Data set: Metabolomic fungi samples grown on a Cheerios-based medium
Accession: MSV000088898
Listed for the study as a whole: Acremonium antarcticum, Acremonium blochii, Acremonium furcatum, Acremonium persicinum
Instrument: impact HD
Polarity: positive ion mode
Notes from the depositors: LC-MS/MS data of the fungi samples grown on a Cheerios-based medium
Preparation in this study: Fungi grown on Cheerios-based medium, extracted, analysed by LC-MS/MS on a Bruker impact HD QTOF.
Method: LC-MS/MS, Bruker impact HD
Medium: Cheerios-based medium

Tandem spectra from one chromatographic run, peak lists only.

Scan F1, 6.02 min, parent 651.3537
123.0423 3
125.0963 2
181.0845 2
193.0798 2
277.2170 2
293.2122 2
295.1507 3
323.1288 7
327.1206 5
339.1244 10
340.1278 2
341.1005 8
342.1070 2
343.1184 31
344.1206 3
353.1537 2
357.1346 26
358.1361 7
365.1396 2
377.1384 3
419.2236 9
420.2228 4
425.1977 4
429.2043 2
447.2174 100
448.2203 35
449.2239 6
501.2285 12
502.2296 4
519.2391 49
520.2426 15
521.2496 3
601.3165 5
602.3239 2
635.3249 3
649.4523 2

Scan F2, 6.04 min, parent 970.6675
123.0410 1
137.0573 1
181.0850 1
193.0810 1
195.0992 1
209.0775 1
221.1139 1
223.0957 1
237.1094 1
251.1237 1
253.1417 1
255.1215 1
311.1469 1
325.1270 1
329.1594 1
343.1206 10
344.1200 3
345.1236 1
425.2126 1
447.2233 1
471.2130 1
499.2554 1
529.2542 1
637.3369 1
638.3397 1
655.3467 1
970.6667 100

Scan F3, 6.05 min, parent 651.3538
123.0414 3
137.0585 1
181.0852 1
193.0843 2
195.1004 1
197.0803 1
209.0795 3
255.1177 2
323.1293 5
327.1240 4
328.1276 2
339.1236 7
340.1235 2
341.1029 4
342.1108 2
343.1186 20
344.1198 3
351.1238 1
357.1336 15
358.1377 4
365.1454 1
377.1429 1
379.1553 1
391.1550 2
393.3144 1
419.2216 9
420.2267 3
429.2038 3
447.2175 100
448.2217 28
449.2224 5
519.2393 2
601.3147 2
602.3146 1
635.3244 2
649.3380 1

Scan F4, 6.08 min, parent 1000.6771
123.0444 1
123.0826 1
179.0706 1
209.0754 1
255.1183 1
267.1174 1
629.4378 3
630.4360 2
631.4446 1
1000.6771 100

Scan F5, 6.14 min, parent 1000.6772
197.0768 1
237.1135 1
608.3748 1
1000.6771 100

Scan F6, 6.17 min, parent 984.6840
123.0430 1
123.0834 1
124.0451 1
153.0558 1
197.0762 1
223.0915 1
237.1091 1
251.1250 1
295.1532 1
305.2061 1
339.1826 1
343.1205 1
351.1771 1
357.1373 1
377.2073 1
421.1969 1
425.2196 1
485.2697 1
493.2272 1
515.2512 1
525.2216 1
570.4128 1
608.3782 1
609.3850 1
611.4360 1
984.6833 100

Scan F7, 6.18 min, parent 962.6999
100.1124 27
123.0438 3
156.1016 6
185.1307 4
213.1963 5
224.1621 3
241.1919 16
298.2132 15
299.2172 3
312.2277 26
313.2346 4
337.2534 7
343.1201 8
368.2914 100
369.2946 19
397.3232 5
425.3133 52
426.3152 16
427.3190 3
439.3308 5
481.3754 9
495.3886 4
538.3972 13
539.3983 3
552.4125 58
553.4180 16
554.4189 6
609.4327 8
610.4396 3
665.4970 24
666.5018 8
792.5947 16
793.5966 7
849.6202 4
959.6684 3
962.6943 22

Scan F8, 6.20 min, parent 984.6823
123.0414 2
137.0577 1
153.0479 1
181.0869 1
193.0818 1
195.0997 2
197.0764 1
209.0774 1
211.0943 1
237.1115 1
251.1270 1
253.1070 1
255.1237 1
267.1147 1
277.2193 1
283.1191 1
293.1346 1
295.1509 1
311.1483 1
317.2189 1
357.1495 1
387.1996 1
395.1689 1
407.2381 1
415.1924 1
422.2267 1
455.2318 1
457.2371 1
461.2861 1
485.2454 1
489.2329 1
553.3870 1
569.2579 1
599.2624 1
629.4296 1
984.6819 100

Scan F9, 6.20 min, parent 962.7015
100.1124 28
123.0412 7
156.1031 5
185.1276 6
195.1005 6
209.0790 4
241.1920 15
251.1266 4
298.2180 10
299.2146 5
312.2279 20
313.2347 6
325.1642 5
343.1170 21
344.1223 5
357.1335 4
368.2922 100
369.2948 28
425.3131 39
426.3181 12
439.3283 6
447.2132 5
481.3773 6
495.3968 5
538.3936 14
539.3997 5
552.4117 57
553.4144 17
609.4346 8
665.4981 23
666.4929 7
792.5940 9
793.5977 5
849.6097 6
959.6663 4
962.6973 25

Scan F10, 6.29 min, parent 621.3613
107.0846 2
109.1016 2
123.0422 5
123.0818 3
181.0828 4
193.0855 2
195.1023 2
197.0785 3
207.0992 2
209.0794 4
211.0962 2
249.1133 2
251.1236 2
255.1174 2
271.1142 2
279.1230 2
279.1554 3
283.1165 2
295.1541 2
311.1526 2
323.1490 4
327.1255 2
337.1701 2
393.9775 2
455.9872 3
475.9932 4
477.9994 4
519.2946 3
521.3109 5
522.3154 2
540.0063 11
541.0050 3
558.0201 5
619.3334 2
619.4438 10
621.3616 100

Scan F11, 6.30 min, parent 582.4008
136.0761 8
141.0558 4
169.0499 23
179.0349 4
181.0837 3
190.1237 3
202.1221 11
203.1090 8
204.1039 3
204.1381 19
209.0780 4
220.1339 9
221.1165 3
230.1182 74
231.1212 12
232.1342 100
233.1367 13
248.1294 20
249.1261 3
258.1138 13
260.1289 15
266.1402 5
276.1240 68
277.1265 13
278.1385 9
294.1354 29
295.1422 6
302.1031 4
304.1192 36
304.1912 3
305.1225 6
322.1294 42
323.1358 10
332.1862 4
350.1957 4
378.1921 7

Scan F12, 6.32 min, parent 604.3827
123.0424 1
181.0826 1
219.1765 1
428.2425 2
474.2498 1
546.3048 10
547.3093 3
548.3193 9
549.3208 2
602.3670 86
604.3822 100

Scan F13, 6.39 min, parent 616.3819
123.0429 2
123.0798 1
137.0564 1
151.0721 1
165.0505 1
179.0682 1
181.0844 2
183.0647 1
193.0834 1
195.1021 1
197.0785 1
209.0776 2
223.0956 1
237.1131 1
239.0898 1
244.1315 1
251.1204 1
255.1181 1
295.1459 1
309.1288 1
313.1587 1
319.2243 1
320.2189 1
329.1593 2
335.2208 2
341.1571 1
395.1827 1
486.2461 1
504.2595 1
560.3182 9
561.3197 3
562.3300 3
563.3404 1
613.4443 5
614.4510 2
616.3815 100

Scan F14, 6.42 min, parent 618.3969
109.1007 2
123.0416 5
137.0559 4
181.0840 4
183.0646 2
195.1010 4
197.0791 3
209.0801 3
251.1179 2
253.1427 2
255.1200 2
279.1634 2
281.1333 2
283.1167 2
293.1388 2
295.0990 2
295.1506 2
311.1475 2
313.1604 2
329.1557 7
333.2046 2
369.1783 3
371.1883 2
413.9836 2
477.9875 2
488.2654 2
540.0045 6
558.0118 3
560.3149 3
561.3279 2
562.3359 7
563.3420 2
615.4587 4
616.3821 41
616.4583 2
618.3975 100

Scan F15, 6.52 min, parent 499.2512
123.0415 43
123.0800 19
125.0592 11
137.0567 37
164.0807 14
165.0546 16
177.0878 25
177.1302 12
179.0681 18
179.1064 23
181.0848 49
183.0638 14
193.0830 19
195.0978 18
197.0760 19
209.0806 24
223.0965 25
237.1113 64
238.1168 11
239.0876 11
251.0902 12
251.1294 15
253.1058 11
253.1399 20
255.1203 44
267.1212 21
283.1154 12
295.1511 37
297.1327 12
325.1587 13
337.1613 14
369.1956 18
496.3480 100
497.2364 13
497.2756 20
497.3508 35

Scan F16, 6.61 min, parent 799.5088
123.0421 4
124.0507 1
137.0587 3
151.0718 4
181.0805 3
193.0826 2
195.0999 1
197.0780 1
209.0797 3
219.1237 3
221.1131 2
223.0921 2
237.1141 1
239.0898 2
251.1267 2
253.1039 3
255.1217 3
265.1366 1
266.1495 2
279.1580 4
295.1536 1
385.1865 2
407.2407 43
408.2449 10
409.2167 1
409.2504 3
427.1957 2
439.2337 2
443.2284 2
488.2998 38
489.3031 10
490.3064 1
663.4075 13
664.4151 5
665.4144 1
799.5070 100

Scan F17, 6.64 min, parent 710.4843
123.0419 9
179.0353 10
256.1343 15
258.1495 12
260.1296 18
274.1456 9
276.1595 13
284.1290 77
285.1315 16
286.1446 56
287.1472 9
302.1394 71
303.1415 14
304.1566 19
312.1237 28
314.1394 23
320.1496 11
330.1350 100
331.1390 21
332.1491 21
348.1442 75
349.1481 16
358.1290 26
358.2031 19
366.1557 9
374.1261 13
376.1404 81
377.1422 22
386.1961 42
387.1991 10
394.1491 38
395.1529 10
404.2071 30
405.2118 9
450.2119 17
506.2758 11

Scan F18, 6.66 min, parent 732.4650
123.0421 1
195.0993 1
279.1572 2
600.3095 1
602.3273 1
618.3290 1
674.3864 5
675.3856 2
676.4020 6
677.4048 2
730.4500 69
732.4644 100

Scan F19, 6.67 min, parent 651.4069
123.0424 2
123.0806 1
137.0560 1
139.0726 1
179.0681 1
195.1006 1
197.0797 1
209.0781 1
211.0957 1
223.0902 1
237.1095 1
255.1193 1
277.1412 1
279.1248 1
279.1566 3
280.1656 1
295.1525 1
307.1514 1
313.1597 1
323.1499 1
325.1580 1
329.1621 1
335.1766 1
337.1595 1
343.1185 1
357.1338 2
475.2679 1
521.2747 1
522.2780 1
593.3334 4
594.3280 1
595.3464 8
596.3505 2
649.3159 1
649.3926 35
651.4080 100

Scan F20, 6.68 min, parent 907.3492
99.0432 6
123.0400 19
137.0593 11
138.0582 5
165.0903 5
181.0827 7
193.0840 5
197.0789 14
207.1010 6
209.0796 8
211.0957 12
221.1139 7
223.0945 8
237.1124 5
253.1028 5
255.1226 13
279.1548 6
313.1345 5
313.1650 6
317.2139 5
324.1518 5
329.1527 6
335.1860 6
351.1760 5
369.1862 5
403.1958 6
407.2394 13
413.1751 6
459.2154 5
503.2432 5
543.2381 5
615.4542 8
651.4064 29
652.4114 13
653.4092 8
907.3495 100

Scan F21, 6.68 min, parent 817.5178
123.0413 8
137.0577 8
139.0749 3
165.0542 4
179.0657 2
181.0847 7
193.0882 4
195.0984 3
197.0756 3
209.0799 3
211.0931 3
237.1089 3
253.1044 4
255.1222 3
265.1369 2
269.1327 3
271.1154 2
311.1475 2
325.1675 2
329.1536 3
337.1620 2
351.1771 3
369.1861 2
383.1624 3
385.1873 3
387.1968 3
403.1974 2
425.2173 4
439.2226 2
441.2090 2
443.2238 3
455.2257 2
459.2201 2
485.2279 2
761.4587 4
817.5184 100

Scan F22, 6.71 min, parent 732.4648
123.0419 9
137.0588 5
165.0871 3
181.0834 6
184.0742 5
193.0821 3
195.0985 4
197.0779 7
209.0798 7
211.0975 4
235.1315 3
237.1087 5
255.1199 7
267.1221 4
283.1141 3
297.1326 3
311.1451 5
313.1628 3
323.1472 3
325.1635 4
327.1421 3
329.1586 4
339.1425 4
369.1899 3
371.1678 3
385.1852 3
387.2003 4
425.2137 4
429.2150 3
674.3869 3
676.3998 5
677.4064 3
729.5032 3
730.4523 29
730.5626 4
732.4659 100

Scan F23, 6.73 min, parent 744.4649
123.0418 2
137.0571 2
179.0684 1
181.0832 1
193.0841 1
195.0998 1
197.0790 2
207.1032 1
209.0794 1
211.0940 1
219.0979 1
221.1132 1
223.0950 1
237.1080 1
239.1260 1
251.1259 1
253.1055 1
255.1181 1
267.1189 1
295.1487 1
311.1458 1
329.1617 1
341.1590 1
369.1891 1
381.1908 1
385.1828 1
387.2001 1
439.1969 1
441.2061 1
614.3273 1
632.3311 1
688.4021 5
689.4070 2
690.4194 3
691.4168 1
744.4645 100

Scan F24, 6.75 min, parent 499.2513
121.0629 19
123.0413 100
137.0581 57
163.0739 35
164.0817 22
165.0540 21
177.0888 25
179.0688 19
179.1050 22
181.0831 76
183.0640 20
193.0818 58
195.1001 57
197.0777 19
209.0763 52
209.1175 18
219.0988 19
221.1148 20
223.0940 32
235.1297 21
237.1089 58
239.1242 22
251.0852 22
251.1234 56
253.1075 29
253.1429 28
255.1208 69
271.1146 18
283.1158 24
293.1405 27
293.1752 24
295.1501 41
325.1646 22
367.1810 21
367.2049 25
497.2694 20

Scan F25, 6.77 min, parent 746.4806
123.0419 10
137.0573 6
181.0834 5
195.0995 6
197.0791 6
209.0775 6
211.0949 3
223.0967 3
237.1110 3
239.0886 2
253.1060 4
253.1378 3
255.1220 5
267.1176 3
279.1599 3
309.1630 2
311.1453 3
323.1534 3
325.1612 3
327.1426 3
341.1527 4
353.1537 2
353.1972 3
360.2160 3
377.3242 3
385.1806 3
387.2018 4
403.1930 3
427.2269 3
443.2258 4
663.4045 5
688.4012 7
690.4152 6
691.4102 3
744.4651 78
746.4809 100

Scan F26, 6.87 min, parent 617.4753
121.0624 4
123.0415 9
137.0592 9
165.0511 4
165.0876 4
177.0888 5
179.1061 5
181.0852 12
183.0645 4
193.0862 6
195.1017 9
197.0803 11
209.0789 8
211.0963 4
221.1188 4
223.0962 7
235.1311 11
237.1112 8
251.1278 6
255.1232 9
269.1384 5
279.1223 4
297.1331 4
309.1704 4
311.1458 6
313.1624 9
329.1587 12
335.2188 45
336.2210 7
341.1589 7
369.1872 4
540.0098 4
615.3066 4
615.3304 5
615.4619 50
617.4756 100

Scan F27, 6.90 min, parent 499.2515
97.0658 15
121.0615 17
123.0418 100
137.0575 72
139.0734 21
163.0699 14
177.0903 31
179.1075 33
181.0847 67
183.0624 28
193.0852 27
195.0989 46
197.0804 32
209.0807 39
221.1173 22
223.0942 30
235.1324 49
237.1088 61
239.1274 22
249.1112 14
251.1233 20
253.1057 39
253.1418 19
255.1228 31
267.1213 27
279.1226 16
281.1371 17
291.1622 15
295.1541 48
297.1324 15
309.1675 21
366.1971 17
367.1770 14
369.1892 20
497.2368 14
497.2780 22

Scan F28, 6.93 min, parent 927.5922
123.0415 10
123.0800 5
137.0575 15
181.0865 4
191.0695 5
193.0823 4
195.1025 8
207.1039 5
209.0785 8
211.0987 3
235.1305 5
253.1051 6
266.1524 5
267.1599 5
279.1587 10
291.1538 4
295.1531 5
329.1544 5
335.2186 7
355.1343 3
360.2174 3
407.2434 24
408.2460 8
444.2229 3
483.2468 4
499.2615 3
511.2442 4
517.2682 3
616.3779 13
617.3986 4
663.4064 12
705.4399 3
706.4443 3
860.5607 5
925.6792 7
927.5938 100

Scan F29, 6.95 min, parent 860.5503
804.4878 3
805.4913 2
858.5347 11
860.5504 100

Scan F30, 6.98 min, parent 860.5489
123.0412 1
209.0777 1
237.1095 1
253.1046 1
255.1211 1
267.1195 1
269.1359 1
802.4666 2
803.4766 1
804.4880 4
805.4937 1
858.5342 46
860.5489 100

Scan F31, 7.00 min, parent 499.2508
121.0612 40
123.0415 100
125.0212 26
137.0585 62
164.0799 34
177.0908 24
179.0709 28
179.1064 44
181.0834 92
183.0647 35
193.0831 27
195.0984 59
197.0805 48
207.1024 24
209.0778 32
211.0936 25
221.1173 25
223.0963 28
235.1311 30
237.1095 95
239.1252 26
251.0906 35
251.1293 23
253.1062 47
255.1213 75
267.1201 36
269.1378 24
283.1174 29
293.1380 28
295.1519 49
307.1518 23
309.1683 31
311.1458 45
369.1896 40
497.2719 31
499.2501 48

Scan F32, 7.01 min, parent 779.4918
109.1015 1
123.0432 2
137.0565 2
181.0831 1
184.0720 1
195.0979 1
197.0788 1
209.0767 2
223.0957 1
235.1308 1
237.1106 1
255.1210 1
267.1162 1
269.1372 1
279.1271 1
279.1559 1
293.1342 1
295.1526 1
329.1567 1
341.1613 1
369.1912 1
385.1846 1
397.1877 1
399.2015 1
403.1883 1
415.1966 1
425.2153 1
443.2264 1
649.3506 1
667.3629 1
721.4152 4
722.4105 2
723.4269 5
724.4354 2
777.4764 58
779.4916 100

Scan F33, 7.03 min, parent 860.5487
123.0419 7
137.0584 6
177.0867 3
179.1049 2
181.0836 4
193.0828 4
195.1024 4
197.0808 4
209.0789 5
211.0960 2
237.1076 3
237.1476 3
251.1232 3
253.1032 2
269.1376 2
279.1543 3
295.1517 3
311.1500 3
323.1444 2
337.1618 2
341.1552 2
383.1631 2
385.1824 3
387.2014 2
407.2414 2
425.2111 2
427.1914 2
443.2278 3
459.2237 2
499.2532 3
501.2799 2
515.2471 2
804.4863 3
805.4872 2
858.5326 13
860.5493 100

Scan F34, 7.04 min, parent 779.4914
123.0421 1
137.0579 1
151.0730 1
181.0837 1
183.0618 1
195.1008 1
197.0797 1
209.0804 1
223.0969 1
235.1340 1
237.1109 1
251.1275 1
255.1171 1
269.1383 1
271.1197 1
279.1208 1
279.1551 1
283.1167 1
307.1537 1
323.1436 1
325.1624 1
329.1574 1
341.1595 1
381.1891 1
387.2040 1
403.1929 1
405.2202 1
521.3008 1
649.3579 2
721.4153 3
722.4153 1
723.4309 5
724.4262 1
725.4297 1
777.4763 41
779.4926 100

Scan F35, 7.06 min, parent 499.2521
121.0637 23
123.0414 100
123.0801 14
124.0484 12
125.0200 16
137.0565 34
177.0881 18
179.0666 15
179.1052 12
181.0476 16
181.0839 58
183.0626 16
193.0842 24
195.0998 29
197.0796 24
205.0849 12
209.0790 47
221.1179 15
223.0947 37
235.1308 25
237.1116 48
237.1511 15
239.0894 15
251.0891 14
251.1249 17
253.1069 26
255.1204 51
293.1364 15
295.1541 34
309.1307 14
309.1727 19
325.1626 26
367.1750 15
369.1876 16
497.2692 22
499.2527 31

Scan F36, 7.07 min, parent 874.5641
123.0424 3
137.0566 3
179.1040 1
181.0846 2
183.0633 1
195.0999 2
197.0786 2
209.0784 2
221.1141 1
223.0945 1
237.1118 2
249.1057 1
251.1254 1
253.1038 1
255.1236 1
267.1208 1
295.1523 1
311.1479 1
367.1738 1
369.1907 2
385.1857 2
399.2021 1
403.1901 1
439.2356 1
459.2394 1
591.4598 2
617.4763 2
618.4869 1
816.4857 4
817.4884 2
818.5062 3
819.5072 1
872.5501 98
874.5654 100

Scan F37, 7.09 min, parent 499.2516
123.0413 88
137.0573 55
139.0710 25
153.0535 18
163.0738 27
164.0770 23
165.0516 21
177.0888 23
179.0680 54
179.1042 24
181.0831 67
183.0665 23
193.0805 24
195.1006 25
197.0794 47
209.0796 46
221.1141 21
223.0954 18
235.1305 32
237.1118 100
239.0888 21
239.1252 17
251.1267 32
253.1058 30
253.1408 23
255.1191 68
267.1217 40
295.1158 20
295.1529 29
307.1530 20
311.1508 21
313.1651 24
325.1644 18
365.1907 20
369.1852 30
497.2719 27

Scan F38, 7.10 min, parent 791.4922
661.3547 1
735.4285 5
736.4317 2
791.4916 100

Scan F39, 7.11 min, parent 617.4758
123.0424 8
137.0576 6
138.0645 3
164.0801 3
179.1034 3
181.0837 8
183.0650 3
195.0993 6
197.0790 5
197.1138 3
209.0775 8
211.0930 5
221.1145 4
223.0928 5
237.1112 4
253.1030 3
253.1431 4
255.1201 8
279.1554 3
283.1148 3
295.1525 3
307.1508 3
311.1448 4
311.1835 3
313.1640 8
321.1680 3
329.1583 9
335.2182 16
336.2259 4
341.1591 3
357.1528 3
371.1931 3
540.0044 3
615.2860 3
615.4858 7
617.4769 100

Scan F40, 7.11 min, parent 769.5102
123.0420 10
137.0583 10
181.0509 14
181.0838 9
195.0994 10
209.0798 9
255.1198 12
259.0969 17
261.1112 9
269.0810 26
271.0973 9
287.0924 37
289.1072 11
305.1039 20
315.0867 67
316.0922 13
317.1044 18
333.0981 100
334.1014 18
335.1117 9
343.1533 19
351.1081 61
352.1102 10
361.0938 22
361.1676 12
371.1490 28
379.1031 65
380.1056 11
389.1599 66
390.1652 17
407.1725 19
435.1648 20
445.2234 64
446.2271 21
463.2332 21
767.4731 18
